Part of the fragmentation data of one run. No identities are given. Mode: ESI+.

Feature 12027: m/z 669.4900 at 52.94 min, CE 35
{mz[326.264]=6, mz[411.279]=4, mz[425.204]=17, mz[439.225]=23, mz[510.388]=7, mz[538.273]=100, mz[552.353]=21, mz[651.382]=16}

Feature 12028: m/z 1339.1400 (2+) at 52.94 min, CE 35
{mz[1789.072]=15, mz[1791.160]=46, mz[1832.895]=17, mz[1843.241]=100, mz[1902.973]=23, mz[1922.473]=19, mz[1929.751]=29, mz[1935.213]=23, mz[1951.969]=19, mz[1958.436]=30, mz[1964.797]=19, mz[1969.569]=41, mz[1977.895]=23, mz[1998.553]=67}

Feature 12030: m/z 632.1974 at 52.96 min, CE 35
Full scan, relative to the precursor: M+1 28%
{mz[200.109]=40, mz[218.076]=10, mz[255.035]=5, mz[271.166]=100, mz[279.958]=6, mz[313.187]=23, mz[316.095]=5, mz[325.959]=34, mz[344.097]=24, mz[362.049]=36, mz[379.218]=6, mz[578.215]=6, mz[596.279]=40, mz[614.116]=50}

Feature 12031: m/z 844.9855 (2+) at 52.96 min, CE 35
{mz[486.363]=55, mz[672.535]=32, mz[718.398]=21, mz[736.361]=27, mz[822.515]=23, mz[826.994]=27, mz[953.753]=35, mz[1100.725]=47, mz[1185.565]=32, mz[1203.571]=38, mz[1215.810]=48, mz[1316.531]=26, mz[1411.653]=64, mz[1429.722]=100}

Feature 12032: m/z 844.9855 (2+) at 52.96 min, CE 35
{mz[486.423]=33, mz[672.399]=29, mz[736.467]=26, mz[827.603]=21, mz[953.591]=44, mz[1017.517]=21, mz[1100.683]=32, mz[1185.582]=43, mz[1186.572]=24, mz[1203.563]=47, mz[1215.739]=51, mz[1411.672]=51, mz[1429.599]=100, mz[1430.679]=40}

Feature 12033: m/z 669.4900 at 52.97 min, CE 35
{mz[326.121]=5, mz[411.275]=3, mz[425.138]=22, mz[439.241]=20, mz[510.449]=8, mz[538.279]=100, mz[552.385]=23, mz[651.358]=16}

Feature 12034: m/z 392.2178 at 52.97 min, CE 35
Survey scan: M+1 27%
{mz[190.076]=11, mz[229.114]=7, mz[247.125]=3, mz[257.063]=100, mz[275.074]=23, mz[374.188]=38}

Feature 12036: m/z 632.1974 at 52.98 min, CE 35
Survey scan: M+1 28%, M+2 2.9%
{mz[200.018]=24, mz[218.068]=12, mz[271.071]=100, mz[308.024]=4, mz[313.141]=22, mz[316.079]=5, mz[326.122]=36, mz[344.168]=24, mz[362.244]=30, mz[379.155]=6, mz[578.196]=7, mz[596.126]=24, mz[613.739]=19, mz[614.344]=35}

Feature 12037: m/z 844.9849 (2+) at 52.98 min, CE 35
{mz[486.360]=41, mz[672.497]=53, mz[718.305]=28, mz[827.595]=34, mz[953.605]=66, mz[954.703]=29, mz[1100.557]=51, mz[1185.520]=31, mz[1203.448]=56, mz[1215.778]=68, mz[1411.686]=71, mz[1412.724]=46, mz[1429.675]=100, mz[1430.631]=35}

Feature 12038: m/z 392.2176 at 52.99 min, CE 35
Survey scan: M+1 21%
{mz[190.052]=10, mz[229.115]=7, mz[247.137]=4, mz[257.059]=100, mz[275.062]=23, mz[374.185]=39}

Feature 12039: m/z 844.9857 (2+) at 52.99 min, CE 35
{mz[486.407]=19, mz[672.643]=16, mz[700.298]=17, mz[759.024]=17, mz[827.278]=24, mz[953.663]=49, mz[999.278]=20, mz[1100.759]=40, mz[1185.592]=28, mz[1203.693]=40, mz[1215.679]=33, mz[1316.503]=20, mz[1411.672]=63, mz[1429.862]=100}

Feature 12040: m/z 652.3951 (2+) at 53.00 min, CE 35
{mz[437.144]=7, mz[463.206]=5, mz[481.264]=5, mz[494.345]=13, mz[495.291]=35, mz[584.245]=4, mz[586.753]=5, mz[589.258]=4, mz[602.324]=11, mz[616.158]=12, mz[620.245]=100, mz[634.411]=8, mz[702.417]=4, mz[715.465]=8}

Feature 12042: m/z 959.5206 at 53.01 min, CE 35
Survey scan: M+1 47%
{mz[339.414]=33, mz[530.232]=28, mz[581.581]=33, mz[667.737]=36, mz[674.124]=30, mz[747.425]=39, mz[778.552]=44, mz[784.459]=43, mz[811.579]=29, mz[845.703]=38, mz[901.419]=37, mz[904.154]=61, mz[909.253]=100, mz[938.569]=66}

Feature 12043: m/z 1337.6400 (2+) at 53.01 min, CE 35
{mz[1823.227]=17, mz[1898.209]=16, mz[1905.864]=29, mz[1961.497]=8, mz[1964.112]=13, mz[1967.547]=22, mz[1969.980]=37, mz[1975.088]=9, mz[1980.764]=28, mz[1982.783]=50, mz[1983.676]=21, mz[1990.654]=20, mz[1997.231]=100, mz[1999.984]=31}

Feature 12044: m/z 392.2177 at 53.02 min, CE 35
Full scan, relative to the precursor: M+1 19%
{mz[190.123]=11, mz[229.010]=8, mz[257.091]=100, mz[275.074]=27, mz[374.170]=41}

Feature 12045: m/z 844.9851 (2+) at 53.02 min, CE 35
{mz[486.498]=17, mz[672.407]=19, mz[718.430]=17, mz[793.633]=13, mz[826.372]=16, mz[827.114]=27, mz[953.615]=62, mz[1100.780]=38, mz[1203.548]=25, mz[1215.705]=44, mz[1316.540]=22, mz[1411.829]=28, mz[1429.608]=100, mz[1596.417]=13}

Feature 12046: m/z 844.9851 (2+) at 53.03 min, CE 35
{mz[486.396]=42, mz[718.278]=45, mz[759.161]=43, mz[822.477]=38, mz[827.234]=37, mz[953.562]=68, mz[1100.696]=58, mz[1185.466]=34, mz[1203.567]=81, mz[1215.649]=67, mz[1216.487]=31, mz[1411.698]=96, mz[1429.721]=100, mz[1430.934]=50}

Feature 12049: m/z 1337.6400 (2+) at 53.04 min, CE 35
{mz[1924.134]=62, mz[1935.654]=37, mz[1945.423]=5, mz[1960.864]=8, mz[1961.766]=12, mz[1966.016]=76, mz[1968.282]=17, mz[1969.255]=18, mz[1971.644]=8, mz[1973.544]=12, mz[1974.343]=8, mz[1983.510]=10, mz[1986.193]=11, mz[1987.510]=100}

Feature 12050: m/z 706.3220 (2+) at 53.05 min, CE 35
{mz[427.234]=40, mz[522.403]=34, mz[540.388]=90, mz[546.600]=31, mz[556.029]=43, mz[556.631]=34, mz[558.838]=26, mz[574.258]=100, mz[574.935]=26, mz[592.560]=44, mz[681.444]=33, mz[687.031]=48, mz[688.523]=61, mz[697.084]=31}

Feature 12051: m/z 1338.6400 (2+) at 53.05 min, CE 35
{mz[1859.708]=15, mz[1876.530]=41, mz[1901.258]=24, mz[1909.268]=40, mz[1916.905]=100, mz[1962.715]=15, mz[1967.245]=35, mz[1975.067]=19, mz[1976.226]=25, mz[1986.362]=21, mz[1987.958]=68, mz[1995.486]=26, mz[1996.502]=15, mz[1997.619]=43}

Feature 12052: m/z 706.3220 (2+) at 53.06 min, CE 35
{mz[263.197]=32, mz[444.320]=57, mz[449.173]=34, mz[541.240]=35, mz[574.922]=90, mz[575.549]=100, mz[576.566]=25, mz[591.449]=26, mz[640.935]=56, mz[683.420]=28, mz[688.419]=60, mz[791.470]=25, mz[816.834]=29, mz[991.212]=29}

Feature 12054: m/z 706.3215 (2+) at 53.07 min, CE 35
{mz[427.275]=25, mz[443.232]=19, mz[444.273]=30, mz[449.190]=17, mz[522.281]=21, mz[540.391]=26, mz[541.326]=14, mz[556.372]=55, mz[574.276]=100, mz[575.326]=56, mz[588.360]=14, mz[661.887]=17, mz[687.463]=35, mz[688.397]=36}

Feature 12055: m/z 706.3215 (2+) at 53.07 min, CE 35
{mz[399.138]=18, mz[444.029]=63, mz[449.084]=39, mz[461.308]=17, mz[523.492]=14, mz[541.188]=22, mz[568.175]=15, mz[574.605]=21, mz[575.314]=100, mz[594.476]=13, mz[631.938]=18, mz[688.308]=53, mz[697.089]=19, mz[697.724]=14}

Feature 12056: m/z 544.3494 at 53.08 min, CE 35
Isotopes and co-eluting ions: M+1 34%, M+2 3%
{mz[245.240]=6, mz[272.107]=6, mz[296.161]=4, mz[300.088]=69, mz[413.138]=100, mz[498.255]=3, mz[526.361]=15}

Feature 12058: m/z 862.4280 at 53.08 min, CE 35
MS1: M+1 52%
{mz[414.146]=4, mz[501.199]=6, mz[572.299]=13, mz[575.249]=4, mz[600.291]=45, mz[632.280]=3, mz[635.319]=7, mz[703.389]=12, mz[706.240]=3, mz[713.474]=5, mz[731.289]=100, mz[816.303]=3, mz[843.846]=4, mz[844.522]=16}

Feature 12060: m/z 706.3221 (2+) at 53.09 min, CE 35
{mz[399.275]=31, mz[410.061]=25, mz[427.152]=28, mz[444.283]=46, mz[540.783]=29, mz[556.345]=37, mz[557.285]=25, mz[574.321]=100, mz[575.386]=97, mz[669.637]=34, mz[671.170]=34, mz[676.147]=24, mz[687.321]=37, mz[688.396]=42}

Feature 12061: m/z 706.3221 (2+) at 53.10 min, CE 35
{mz[399.238]=8, mz[428.294]=11, mz[444.235]=48, mz[449.209]=32, mz[499.007]=9, mz[541.305]=13, mz[547.080]=11, mz[557.340]=8, mz[575.086]=100, mz[607.771]=10, mz[652.953]=10, mz[688.425]=70, mz[689.328]=9, mz[956.564]=7}

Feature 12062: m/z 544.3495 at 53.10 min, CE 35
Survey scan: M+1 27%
{mz[245.170]=4, mz[272.174]=6, mz[296.192]=3, mz[300.156]=65, mz[413.176]=100, mz[498.294]=4, mz[526.330]=17}

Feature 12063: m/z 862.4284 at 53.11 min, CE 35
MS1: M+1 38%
{mz[414.281]=4, mz[555.341]=3, mz[572.430]=14, mz[600.274]=47, mz[635.306]=9, mz[703.280]=10, mz[706.361]=5, mz[713.354]=4, mz[731.300]=100, mz[844.430]=17}

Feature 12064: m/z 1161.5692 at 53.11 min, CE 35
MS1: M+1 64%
{mz[439.113]=46, mz[646.367]=49, mz[772.982]=79, mz[932.525]=69, mz[949.563]=43, mz[1010.549]=80, mz[1029.383]=51, mz[1038.388]=64, mz[1046.092]=78, mz[1079.812]=87, mz[1089.490]=47, mz[1129.450]=74, mz[1139.831]=58, mz[1143.893]=100}

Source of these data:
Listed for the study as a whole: food metagenome, blank sample
Instrument: LTQ-FT (Thermo Fisher Scientific)
Sample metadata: food: Natto; organism: food metagenome
Project: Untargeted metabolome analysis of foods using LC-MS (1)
